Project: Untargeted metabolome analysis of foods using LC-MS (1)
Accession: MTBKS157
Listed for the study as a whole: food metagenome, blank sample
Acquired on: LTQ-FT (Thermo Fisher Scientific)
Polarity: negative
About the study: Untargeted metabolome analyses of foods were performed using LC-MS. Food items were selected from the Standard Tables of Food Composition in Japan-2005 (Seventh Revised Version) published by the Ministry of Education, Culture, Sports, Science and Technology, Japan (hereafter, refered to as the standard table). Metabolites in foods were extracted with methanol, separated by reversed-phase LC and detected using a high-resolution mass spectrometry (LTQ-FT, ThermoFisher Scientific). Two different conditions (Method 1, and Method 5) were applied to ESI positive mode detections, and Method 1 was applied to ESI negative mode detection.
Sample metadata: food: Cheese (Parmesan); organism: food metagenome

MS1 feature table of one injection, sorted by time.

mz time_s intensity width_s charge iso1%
789.185 2384 1.4e4 23 - -
424.952 2384 1.2e4 15 - -
394.599 2384 1.1e4 13 - -
560.276 2386 4.3e4 17 1 26
918.447 2386 3.5e4 21 1 43
486.257 2386 2.5e4 15 1 17
932.489 2386 1.8e4 13 1 45
1391.103 2386 1.5e4 21 3 135
690.521 2386 1.3e4 26 - -
613.800 2386 1.3e4 26 - -
1315.660 2388 5.7e4 13 1 75
357.214 2388 5.5e4 15 1 17
1015.548 2388 1.9e4 13 1 48
613.813 2388 1.5e4 21 - -
1406.770 2388 1.2e4 13 - -
989.485 2390 1.4e4 15 1 47
1196.658 2390 1.3e4 21 1 72
1199.612 2395 5.6e4 13 1 63
932.522 2395 4.3e4 13 1 42
864.484 2397 4.4e4 34 1 39
342.240 2397 2.3e4 15 1 16
637.267 2397 2.0e4 15 1 32
1080.612 2397 1.1e4 15 1 57
1083.565 2399 4.4e4 13 1 55
873.437 2399 1.7e4 13 1 52
331.151 2401 6.3e4 19 1 15
802.399 2401 4.5e4 15 1 40
784.298 2401 1.3e4 12 1 31
962.558 2403 2.1e4 13 2 111
372.214 2403 1.2e4 8 1 20
449.241 2403 1.1e4 13 1 28
360.193 2403 1.1e4 21 - -
431.251 2405 2.6e4 15 - -
789.858 2407 4.3e4 13 2 85
242.013 2407 2.6e4 15 - -
1007.012 2409 4.3e4 11 2 113
1173.701 2409 4.3e4 11 1 70
559.262 2409 1.4e4 20 1 27
613.830 2409 1.3e4 13 - -
714.347 2409 1.3e4 15 1 32
993.495 2409 1.2e4 11 2 84
1083.061 2412 3.3e4 13 1 87
1157.081 2412 2.3e4 11 2 118
663.299 2412 1.8e4 17 1 34
241.119 2414 5.8e4 9 - -
242.013 2414 3.6e4 18 1 10
911.464 2414 1.9e4 13 1 46
463.256 2414 1.2e4 17 - -
716.293 2416 1.3e4 16 1 42
690.540 2418 1.2e4 26 - -
613.816 2418 1.1e4 24 - -
1106.564 2421 6.0e4 13 1 59
927.980 2421 4.7e4 11 2 104
922.966 2421 1.5e4 11 2 120
1026.038 2423 3.7e4 11 2 99
970.009 2423 1.5e4 11 2 119
242.123 2425 2.6e4 13 - -
1432.788 2425 2.5e4 14 2 147
1137.106 2425 2.0e4 11 2 118
364.151 2427 1.4e4 37 1 23
857.441 2427 1.3e4 11 1 32
873.426 2430 2.1e4 18 - -
1205.653 2430 1.8e4 29 1 71
780.404 2430 1.8e4 14 1 39
197.129 2432 1.3e4 34 - -
273.145 2432 1.2e4 27 1 17
303.156 2432 1.1e4 22 - -
660.383 2434 2.1e4 11 1 34
1272.120 2434 1.2e4 23 2 131
277.156 2437 3.7e4 9 - -
505.228 2437 1.9e4 18 1 17
197.129 2437 1.5e4 23 1 13
613.797 2437 1.1e4 25 - -
690.519 2437 1.1e4 30 - -
519.282 2441 5.4e4 16 1 25
1126.571 2441 3.2e4 17 2 104
573.278 2441 1.6e4 16 1 25
392.219 2441 1.1e4 16 1 25
782.867 2443 3.7e4 14 2 82
372.214 2443 1.1e4 14 - -
1270.363 2443 1.1e4 14 1 35
331.151 2451 5.1e4 26 1 12
1023.493 2451 3.8e4 26 2 101
1327.224 2451 2.0e4 13 2 167
967.512 2451 1.8e4 15 1 38
1024.995 2454 1.8e4 23 1 25
1144.590 2454 1.1e4 24 2 139
225.067 2456 2.1e4 19 1 13
555.319 2456 1.8e4 24 1 35
1226.678 2461 3.6e4 16 3 192
696.393 2461 3.4e4 15 1 33
897.472 2461 1.6e4 11 2 85
613.798 2461 1.1e4 11 - -
789.426 2463 2.5e4 15 1 37
549.268 2463 2.2e4 17 1 30
1070.537 2463 2.0e4 31 2 107
252.088 2463 1.3e4 28 1 14
1004.029 2465 3.0e4 11 2 102
439.220 2465 1.2e4 35 1 25
232.119 2467 4.2e4 13 1 10
1018.418 2467 2.8e4 18 2 106
1096.551 2469 2.9e4 14 1 59
965.460 2469 1.4e4 19 1 46
489.272 2471 4.7e4 16 1 31
586.288 2471 3.3e4 16 1 38
807.426 2471 1.1e4 14 1 39
1080.599 2474 1.6e4 14 1 21
342.240 2474 1.5e4 23 - -
1132.545 2474 1.3e4 12 1 47
690.550 2474 1.1e4 25 - -
232.119 2476 4.9e4 17 - -
739.377 2476 2.8e4 41 1 44
1036.528 2476 2.3e4 14 2 110
1041.542 2476 2.0e4 17 2 125
1105.537 2476 1.5e4 12 1 65
1135.102 2476 1.3e4 12 2 151
465.235 2479 2.6e4 14 1 16
868.442 2479 1.7e4 14 1 39
690.535 2481 1.2e4 29 - -
921.521 2484 5.4e4 14 1 51
1051.582 2484 2.8e4 14 1 55
967.527 2484 2.2e4 14 1 51
756.393 2484 2.0e4 16 1 48
1038.225 2484 1.7e4 14 3 183
419.230 2486 1.2e4 18 1 29
613.813 2486 1.2e4 25 - -
961.519 2488 3.7e4 10 2 105
1026.550 2488 3.6e4 13 2 105
852.444 2488 2.5e4 12 2 117
1209.663 2490 5.8e4 12 1 63
1420.645 2490 2.4e4 12 1 72
690.521 2490 1.3e4 8 - -
613.799 2490 1.3e4 8 - -
1067.590 2490 1.2e4 12 1 50
718.838 2492 4.5e4 13 2 65
601.780 2492 2.5e4 13 - -
273.146 2492 1.7e4 22 1 13
869.415 2494 6.5e4 13 1 40
1338.687 2494 1.2e4 13 1 104
528.283 2496 3.2e4 18 1 28
391.199 2496 2.5e4 15 1 23
575.799 2496 1.2e4 11 - -
1152.605 2498 3.1e4 15 1 66
1100.609 2501 1.8e4 13 3 162
567.340 2501 1.7e4 23 1 31
783.280 2503 4.0e4 15 1 34
342.240 2504 3.1e4 15 1 21
690.539 2504 1.2e4 10 - -
613.814 2504 1.1e4 10 - -
666.301 2504 1.1e4 15 2 54
1112.505 2506 2.8e4 14 1 67
780.524 2506 1.1e4 14 1 46
1368.744 2508 2.2e4 10 2 197
527.263 2511 2.3e4 13 1 23
1006.558 2511 1.2e4 15 1 54
690.566 2511 1.2e4 19 - -
882.437 2513 1.5e4 13 1 39
845.441 2515 1.8e4 16 1 45
697.315 2515 1.8e4 18 1 26
613.831 2515 1.3e4 22 - -
800.410 2517 4.7e4 11 2 75
1287.211 2517 4.2e4 11 2 168
1492.815 2517 1.2e4 7 - -
926.448 2517 1.2e4 20 1 57
1154.033 2520 2.3e4 13 2 102
690.549 2520 1.8e4 30 - -
816.977 2520 1.6e4 13 2 82
1424.429 2522 1.5e4 17 - -
989.541 2524 6.5e4 13 1 55
1411.767 2524 3.1e4 19 3 272
580.325 2524 2.9e4 13 1 32
789.196 2524 1.4e4 30 - -
1424.762 2524 1.4e4 17 - -
966.560 2526 1.6e4 26 - -
613.798 2526 1.2e4 13 - -
690.518 2528 1.7e4 10 - -
1425.097 2528 1.6e4 13 - -
613.791 2528 1.5e4 12 - -
1125.091 2530 6.2e4 10 2 128
794.868 2530 1.6e4 12 2 84
769.387 2530 1.5e4 16 1 29
552.442 2530 1.1e4 34 - -
1304.664 2532 1.7e4 19 - -
1253.659 2534 6.0e4 15 - -
1482.806 2534 5.5e4 10 3 219
1016.553 2534 4.3e4 12 1 46
1306.224 2534 3.9e4 19 1 11
690.527 2534 1.5e4 10 - -
1306.726 2534 1.5e4 19 - -
789.167 2534 1.3e4 19 - -
900.418 2536 2.4e4 15 2 103
640.320 2538 6.6e4 11 2 56
794.408 2538 5.9e4 15 1 38
316.167 2538 4.3e4 17 1 15
1164.103 2538 2.2e4 15 2 134
1281.647 2540 3.1e4 11 1 82
1254.662 2540 1.7e4 13 - -
1123.076 2545 3.9e4 12 1 78
1118.061 2545 2.0e4 14 2 132
1173.119 2545 1.2e4 12 2 130
